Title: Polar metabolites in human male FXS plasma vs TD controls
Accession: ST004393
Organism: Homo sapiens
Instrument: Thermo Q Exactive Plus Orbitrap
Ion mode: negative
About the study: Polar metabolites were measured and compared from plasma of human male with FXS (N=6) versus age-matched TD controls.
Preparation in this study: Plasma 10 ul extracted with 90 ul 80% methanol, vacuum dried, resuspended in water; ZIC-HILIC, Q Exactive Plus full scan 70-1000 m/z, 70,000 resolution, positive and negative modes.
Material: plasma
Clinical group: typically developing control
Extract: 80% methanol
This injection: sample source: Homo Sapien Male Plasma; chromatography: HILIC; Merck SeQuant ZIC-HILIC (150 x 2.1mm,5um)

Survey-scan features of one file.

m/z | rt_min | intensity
138.019 | 3.20 | 1.3e5
116.927 | 3.22 | 8.3e5
204.981 | 3.22 | 5.4e5
194.905 | 3.24 | 7.9e5
106.980 | 3.24 | 6.5e5
263.104 | 3.24 | 2.2e5
127.938 | 3.24 | 2.0e5
120.065 | 3.27 | 4.5e5
188.002 | 3.27 | 1.4e5
158.081 | 3.27 | 1.0e5
175.024 | 3.27 | 8.0e4
152.985 | 3.29 | 1.6e5
149.986 | 3.29 | 1.3e5
155.045 | 3.29 | 9.3e4
90.970 | 3.29 | 8.2e4
259.512 | 3.29 | 7.8e4
222.991 | 3.32 | 4.3e5
176.038 | 3.32 | 3.9e5
188.071 | 3.32 | 1.4e5
139.003 | 3.32 | 9.4e4
144.019 | 3.32 | 8.1e4
259.010 | 3.32 | 3.9e5
186.113 | 3.34 | 7.3e4
151.050 | 3.36 | 6.3e5
143.070 | 3.39 | 1.2e5
220.101 | 3.39 | 7.1e4
132.867 | 3.39 | 6.9e4
541.266 | 3.39 | 1.4e5
202.050 | 3.41 | 6.4e5
129.031 | 3.41 | 1.6e5
89.036 | 3.41 | 1.0e5
119.042 | 3.41 | 8.5e4
186.078 | 3.46 | 8.7e5
175.062 | 3.46 | 7.4e5
189.077 | 3.46 | 6.2e5
144.056 | 3.46 | 6.0e5
198.078 | 3.46 | 5.6e5
146.071 | 3.46 | 5.5e5
172.062 | 3.46 | 5.2e5
125.034 | 3.46 | 5.1e5
173.082 | 3.46 | 5.1e5
177.077 | 3.46 | 4.6e5
202.073 | 3.46 | 4.6e5
173.046 | 3.46 | 4.4e5
213.089 | 3.46 | 4.4e5
183.066 | 3.46 | 4.3e5
160.051 | 3.46 | 4.1e5
133.040 | 3.46 | 3.8e5
96.055 | 3.46 | 3.8e5
158.046 | 3.46 | 3.8e5
220.976 | 3.46 | 3.4e5
164.046 | 3.46 | 3.3e5
111.055 | 3.46 | 3.3e5
185.082 | 3.46 | 3.2e5
161.082 | 3.46 | 3.2e5
135.067 | 3.46 | 3.1e5
135.055 | 3.46 | 3.0e5
214.073 | 3.46 | 3.0e5
152.045 | 3.46 | 3.0e5
120.019 | 3.46 | 2.8e5
162.078 | 3.46 | 2.8e5
165.077 | 3.46 | 2.7e5
119.060 | 3.46 | 2.7e5
160.062 | 3.46 | 2.7e5
201.078 | 3.46 | 2.7e5
200.094 | 3.46 | 2.5e5
196.062 | 3.46 | 2.5e5
159.029 | 3.46 | 2.5e5
212.094 | 3.46 | 2.5e5
164.082 | 3.46 | 2.5e5
147.030 | 3.46 | 2.4e5
188.057 | 3.46 | 2.4e5
176.057 | 3.46 | 2.2e5
200.057 | 3.46 | 2.2e5
211.073 | 3.46 | 2.1e5
191.057 | 3.46 | 2.1e5
203.093 | 3.46 | 2.1e5
239.105 | 3.46 | 2.1e5
135.019 | 3.46 | 1.9e5
238.108 | 3.46 | 1.8e5
162.030 | 3.46 | 1.8e5
142.040 | 3.46 | 1.8e5
176.046 | 3.46 | 1.8e5
205.073 | 3.46 | 1.6e5
227.104 | 3.46 | 1.6e5
126.019 | 3.46 | 1.4e5
203.057 | 3.46 | 1.4e5
201.089 | 3.46 | 1.4e5
182.046 | 3.46 | 1.4e5
185.046 | 3.46 | 1.4e5
115.029 | 3.46 | 1.4e5
170.046 | 3.46 | 1.4e5
149.035 | 3.46 | 1.3e5
108.032 | 3.46 | 1.3e5
118.004 | 3.46 | 1.3e5
123.066 | 3.46 | 1.2e5
230.068 | 3.46 | 1.2e5
189.041 | 3.46 | 1.1e5
123.030 | 3.46 | 1.1e5
218.104 | 3.46 | 1.1e5
